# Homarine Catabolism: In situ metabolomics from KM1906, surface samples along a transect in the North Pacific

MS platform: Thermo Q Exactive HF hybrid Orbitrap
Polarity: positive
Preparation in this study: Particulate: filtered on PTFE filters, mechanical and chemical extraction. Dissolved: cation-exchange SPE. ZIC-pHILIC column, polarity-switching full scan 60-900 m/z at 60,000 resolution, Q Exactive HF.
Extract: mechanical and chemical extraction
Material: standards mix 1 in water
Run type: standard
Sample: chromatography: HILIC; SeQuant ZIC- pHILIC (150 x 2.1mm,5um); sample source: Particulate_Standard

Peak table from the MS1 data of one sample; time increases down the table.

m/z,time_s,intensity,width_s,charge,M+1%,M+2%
123.117,617,2.8e4,4,-,-,-
153.077,617,2.8e4,12,-,-,-
60.058,618,9.2e4,23,-,-,-
138.066,618,3.9e4,29,-,-,-
109.101,618,3.9e4,22,-,-,-
215.102,618,3.0e4,5,-,-,-
336.122,618,3.0e4,6,-,-,-
167.107,618,3.0e4,7,-,-,-
112.087,619,7.0e4,36,-,-,-
353.130,620,4.9e4,20,-,-,-
328.081,620,4.6e4,21,-,-,-
314.998,620,4.1e4,5,-,-,-
258.206,620,3.2e4,18,-,-,-
375.114,620,3.2e4,24,-,-,-
195.088,620,3.2e4,10,-,-,-
155.106,620,3.1e4,8,-,-,-
314.101,620,2.8e4,9,-,-,-
300.977,620,2.7e4,5,-,-,-
61.048,620,2.6e4,24,-,-,-
318.975,620,2.4e4,6,-,-,-
111.069,621,6.0e4,15,-,-,-
82.053,621,4.8e4,34,-,-,-
164.136,621,3.9e4,5,-,-,-
198.149,621,2.6e4,11,-,-,-
159.030,622,5.6e4,11,-,-,-
90.526,622,5.2e4,16,-,-,-
88.051,622,3.6e4,24,-,-,-
95.546,622,3.0e4,19,-,-,-
114.956,622,2.7e4,5,-,-,-
93.022,623,1.0e5,157,-,-,-
330.115,623,8.0e4,21,-,-,-
176.139,623,3.2e4,16,-,-,-
111.056,623,1.0e5,40,-,-,-
111.069,623,8.3e4,4,-,-,-
173.992,623,3.5e4,18,-,-,-
120.972,623,3.1e4,48,-,-,-
166.050,623,3.1e4,11,-,-,-
205.086,623,3.0e4,14,-,-,-
91.543,623,3.0e4,11,-,-,-
101.985,624,4.9e4,31,-,-,-
